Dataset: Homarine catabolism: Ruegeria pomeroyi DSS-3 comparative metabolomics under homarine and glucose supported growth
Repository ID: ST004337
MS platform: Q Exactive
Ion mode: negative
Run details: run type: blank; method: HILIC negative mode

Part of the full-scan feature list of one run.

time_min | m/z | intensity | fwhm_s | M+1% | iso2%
17.51 | 280.9050 | 4.1e4 | 48 | - | -
17.51 | 183.0669 | 3.2e4 | 6 | - | -
17.53 | 224.9061 | 4.1e4 | 21 | - | -
17.54 | 61.0159 | 7.3e4 | 20 | - | -
17.54 | 110.0235 | 4.7e4 | 64 | - | -
17.54 | 132.9832 | 4.5e4 | 24 | - | -
17.54 | 92.0322 | 3.3e4 | 21 | - | -
17.56 | 116.0341 | 5.1e4 | 33 | - | -
17.56 | 146.0543 | 4.5e4 | 10 | - | -
17.57 | 158.9336 | 4.9e4 | 27 | - | -
17.57 | 256.8904 | 3.6e4 | 10 | - | -
17.57 | 121.0432 | 3.3e4 | 11 | - | -
17.59 | 126.9039 | 3.3e4 | 11 | - | -
17.61 | 185.0823 | 4.1e4 | 47 | - | -
17.61 | 119.0603 | 3.3e4 | 8 | - | -
17.61 | 203.0932 | 3.3e4 | 11 | - | -
17.62 | 122.0348 | 2.1e5 | 38 | - | -
17.62 | 166.9564 | 7.9e4 | 63 | - | -
17.62 | 98.0347 | 6.0e4 | 7 | - | -
17.62 | 174.0666 | 4.9e4 | 12 | - | -
17.62 | 161.0823 | 4.9e4 | 56 | - | -
17.62 | 191.0568 | 4.7e4 | 11 | - | -
17.62 | 104.0241 | 4.0e4 | 9 | - | -
17.62 | 151.0616 | 3.8e4 | 9 | - | -
17.64 | 88.9868 | 3.1e4 | 20 | - | -
17.65 | 94.0285 | 6.7e4 | 53 | - | -
17.65 | 188.9537 | 3.3e4 | 14 | - | -
17.67 | 214.0803 | 1.2e5 | 86 | - | -
17.67 | 78.9656 | 3.4e4 | 9 | - | -
17.67 | 135.0302 | 3.4e4 | 14 | - | -
17.69 | 77.9683 | 3.3e4 | 16 | - | -
17.70 | 66.0085 | 1.8e5 | 9 | - | -
17.70 | 69.0081 | 6.2e4 | 23 | - | -
17.73 | 154.0612 | 3.2e4 | 7 | - | -
17.75 | 76.9901 | 5.3e4 | 17 | - | -
17.75 | 80.9155 | 3.4e4 | 9 | - | -
17.75 | 101.0344 | 3.3e4 | 4 | - | -
17.76 | 98.9655 | 4.0e4 | 27 | - | -
17.76 | 183.0667 | 3.4e4 | 7 | - | -
17.76 | 112.0391 | 3.3e4 | 24 | - | -
17.81 | 61.0167 | 1.0e5 | 7 | - | -
17.81 | 110.0235 | 3.6e4 | 6 | - | -
17.83 | 115.0752 | 1.7e5 | 88 | - | -
17.83 | 103.0388 | 3.3e4 | 18 | - | -
17.83 | 156.9389 | 3.3e4 | 9 | - | -
17.84 | 61.0047 | 4.0e4 | 5 | - | -
17.88 | 227.2014 | 3.3e4 | 15 | - | -
17.89 | 115.0024 | 3.2e4 | 21 | - | -
17.91 | 89.0132 | 5.0e4 | 24 | - | -
17.91 | 204.0886 | 4.5e4 | 12 | - | -
17.91 | 119.0603 | 4.0e4 | 19 | - | -
17.96 | 61.0270 | 3.8e4 | 11 | - | -
17.99 | 184.0621 | 5.6e4 | 21 | - | -
17.99 | 179.0566 | 4.2e4 | 15 | - | -
17.99 | 162.0776 | 3.5e4 | 22 | - | -
17.99 | 147.0301 | 3.1e4 | 21 | - | -
18.02 | 174.0665 | 4.9e4 | 21 | - | -
18.02 | 151.0615 | 4.5e4 | 20 | - | -
18.04 | 193.0724 | 4.9e4 | 14 | - | -
18.04 | 107.0369 | 4.2e4 | 13 | - | -
18.05 | 61.0166 | 1.9e5 | 6 | - | -
18.05 | 235.1211 | 4.5e4 | 94 | - | -
18.07 | 126.0297 | 4.2e4 | 22 | - | -
18.09 | 136.0505 | 3.5e5 | 15 | - | -
18.09 | 122.0348 | 2.8e5 | 20 | - | -
18.09 | 150.0663 | 2.2e5 | 20 | - | -
18.09 | 86.0235 | 1.8e5 | 10 | - | -
18.09 | 147.0665 | 1.4e5 | 19 | - | -
18.09 | 111.0188 | 1.0e5 | 10 | - | -
18.09 | 69.0081 | 7.5e4 | 11 | - | -
18.09 | 96.0554 | 7.1e4 | 13 | - | -
18.09 | 138.0298 | 7.1e4 | 12 | - | -
18.09 | 94.0034 | 6.6e4 | 11 | - | -
18.09 | 151.0503 | 5.5e4 | 18 | - | -
18.09 | 160.0620 | 5.0e4 | 11 | - | -
18.09 | 191.0568 | 4.9e4 | 31 | - | -
18.09 | 203.0932 | 4.8e4 | 22 | - | -
18.09 | 210.0780 | 3.9e4 | 57 | - | -
18.09 | 156.0557 | 3.8e4 | 8 | - | -
18.09 | 137.0457 | 3.7e4 | 23 | - | -
18.09 | 72.9918 | 3.7e4 | 29 | - | -
18.09 | 225.0889 | 3.6e4 | 11 | - | -
18.09 | 283.6296 | 3.3e4 | 71 | - | -
18.10 | 66.0085 | 1.7e5 | 6 | - | -
18.10 | 117.0909 | 5.5e4 | 32 | - | -
18.10 | 98.0347 | 5.2e4 | 35 | - | -
18.10 | 191.0932 | 5.0e4 | 21 | - | -
18.10 | 228.0887 | 4.5e4 | 42 | - | -
18.10 | 200.0935 | 4.4e4 | 11 | - | -
18.10 | 98.9655 | 4.3e4 | 40 | - | -
18.10 | 280.9048 | 3.7e4 | 12 | - | -
18.10 | 146.0543 | 3.7e4 | 15 | - | -
18.12 | 204.9126 | 3.8e4 | 28 | - | -
18.12 | 132.9832 | 3.8e4 | 20 | - | -
18.12 | 158.9337 | 3.6e4 | 12 | - | -
18.13 | 93.0333 | 1.4e5 | 55 | - | -
18.13 | 61.1153 | 1.4e5 | 34 | - | -
18.13 | 214.0812 | 1.1e5 | 15 | - | -
18.15 | 165.0184 | 4.4e4 | 57 | - | -
18.15 | 135.0665 | 4.3e4 | 22 | - | -
18.16 | 110.0235 | 6.0e4 | 9 | - | -
18.18 | 61.0259 | 4.8e4 | 61 | - | -
18.20 | 129.0546 | 5.0e4 | 57 | - | -
18.20 | 336.8987 | 4.8e4 | 42 | - | -
18.20 | 146.0236 | 3.2e4 | 10 | - | -
18.21 | 82.9597 | 4.3e4 | 19 | - | -
18.21 | 123.9415 | 3.2e4 | 58 | - | -
18.23 | 125.0345 | 1.2e5 | 19 | - | -
18.23 | 99.0551 | 3.3e4 | 10 | - | -
18.24 | 61.0139 | 5.9e4 | 25 | - | -
18.24 | 193.0723 | 5.3e4 | 30 | - | -
18.24 | 61.0268 | 4.7e4 | 7 | - | -
18.24 | 112.0391 | 3.8e4 | 17 | - | -
18.26 | 157.0112 | 5.6e4 | 33 | - | -
18.26 | 61.0048 | 3.5e4 | 13 | - | -
18.28 | 280.9044 | 3.5e4 | 15 | - | -
18.31 | 283.6373 | 4.3e4 | 521 | - | -
18.32 | 156.9956 | 3.4e4 | 9 | - | -
18.34 | 61.0260 | 3.6e4 | 29 | - | -
18.36 | 61.0085 | 4.3e4 | 44 | - | -
18.37 | 179.0567 | 4.5e4 | 6 | - | -
18.39 | 93.0333 | 1.4e5 | 68 | - | -
18.39 | 101.0343 | 4.6e4 | 20 | - | -
18.39 | 185.0824 | 3.7e4 | 20 | - | -
18.39 | 176.0820 | 3.4e4 | 14 | - | -
18.40 | 122.0348 | 3.2e5 | 15 | - | -
18.40 | 107.0432 | 1.7e5 | 14 | - | -
18.40 | 108.0191 | 1.4e5 | 7 | - | -
18.40 | 69.0081 | 9.4e4 | 9 | - | -
18.40 | 172.0619 | 9.2e4 | 7 | - | -
18.40 | 187.0618 | 9.2e4 | 12 | - | -
18.40 | 61.0169 | 8.8e4 | 6 | - | -
18.40 | 76.9867 | 8.6e4 | 6 | - | -
18.40 | 140.0454 | 8.1e4 | 8 | - | -
18.40 | 160.0619 | 5.6e4 | 5 | - | -
18.40 | 191.0932 | 5.1e4 | 19 | - | -
18.40 | 135.0665 | 5.0e4 | 6 | - | -
18.40 | 119.0602 | 4.2e4 | 19 | - | -
18.40 | 203.0933 | 4.2e4 | 8 | - | -
18.40 | 177.0409 | 4.1e4 | 19 | - | -
18.40 | 147.0302 | 4.0e4 | 12 | - | -
18.40 | 200.0936 | 3.6e4 | 11 | - | -
18.40 | 146.0543 | 3.4e4 | 12 | - | -
18.42 | 174.0664 | 4.6e4 | 21 | - | -
18.42 | 158.0463 | 4.3e4 | 12 | - | -
18.42 | 228.0697 | 3.7e4 | 10 | - | -
18.44 | 257.9243 | 3.3e4 | 11 | - | -
18.45 | 183.0669 | 3.6e4 | 20 | - | -
18.48 | 155.0582 | 5.1e4 | 6 | - | -
18.48 | 146.0237 | 3.4e4 | 13 | - | -
18.52 | 358.8805 | 3.7e4 | 12 | - | -
18.52 | 161.0824 | 3.5e4 | 18 | - | -
18.53 | 88.9868 | 4.2e4 | 56 | - | -
18.55 | 61.0170 | 1.2e5 | 7 | - | -
18.55 | 94.0034 | 4.9e4 | 10 | - | -
18.55 | 168.0405 | 4.8e4 | 11 | - | -
18.55 | 156.0557 | 4.3e4 | 4 | - | -
18.55 | 225.0888 | 4.1e4 | 20 | - | -
18.55 | 151.0615 | 4.0e4 | 15 | - | -
18.55 | 188.0570 | 3.7e4 | 24 | - | -
18.55 | 154.0612 | 3.3e4 | 16 | - | -
18.56 | 61.0087 | 4.6e4 | 12 | - | -
18.56 | 75.9933 | 4.4e4 | 33 | - | -
18.58 | 61.0046 | 4.3e4 | 8 | - | -
18.58 | 123.9842 | 3.4e4 | 25 | - | -
18.60 | 61.0359 | 1.1e5 | 11 | - | -
18.64 | 76.9901 | 4.0e4 | 6 | - | -
18.64 | 204.0885 | 3.2e4 | 12 | - | -
18.69 | 174.9537 | 3.2e4 | 6 | - | -
18.71 | 126.0297 | 4.7e4 | 26 | - | -
18.71 | 100.9449 | 3.9e4 | 34 | - | -
18.71 | 200.0935 | 3.5e4 | 9 | - | -
18.71 | 103.0388 | 3.3e4 | 14 | - | -
18.72 | 138.9865 | 3.5e4 | 11 | - | -
18.74 | 115.0056 | 4.8e4 | 68 | - | -
18.74 | 171.1017 | 4.3e4 | 7 | - | -
18.79 | 96.9762 | 1.5e5 | 76 | - | -
18.80 | 61.0030 | 5.4e4 | 10 | - | -
18.90 | 103.0388 | 3.8e4 | 18 | - | -
18.90 | 227.2014 | 3.2e4 | 9 | - | -
18.92 | 178.0614 | 6.5e4 | 26 | - | -
18.92 | 179.0567 | 4.8e4 | 59 | - | -
18.92 | 142.0399 | 3.7e4 | 15 | - | -
18.93 | 61.0166 | 1.1e5 | 6 | - | -
18.93 | 78.9577 | 4.8e4 | 92 | - | -
18.93 | 76.9901 | 4.1e4 | 62 | - | -
18.95 | 108.0191 | 1.3e5 | 28 | - | -
18.95 | 177.0409 | 4.4e4 | 33 | - | -
18.96 | 161.0824 | 4.4e4 | 15 | - | -
18.98 | 89.0132 | 5.9e4 | 25 | - | -
18.98 | 180.0771 | 3.7e4 | 13 | - | -
19.00 | 98.0235 | 2.1e5 | 142 | - | -
19.00 | 66.0085 | 2.0e5 | 10 | - | -
19.00 | 84.0190 | 7.9e4 | 13 | - | -
19.00 | 94.0034 | 5.8e4 | 18 | - | -
19.00 | 164.0820 | 5.0e4 | 90 | - | -
19.00 | 61.0268 | 4.0e4 | 22 | - | -
19.00 | 176.0458 | 3.7e4 | 17 | - | -
19.01 | 134.0349 | 2.5e5 | 27 | - | -
19.01 | 225.0888 | 3.8e4 | 15 | - | -
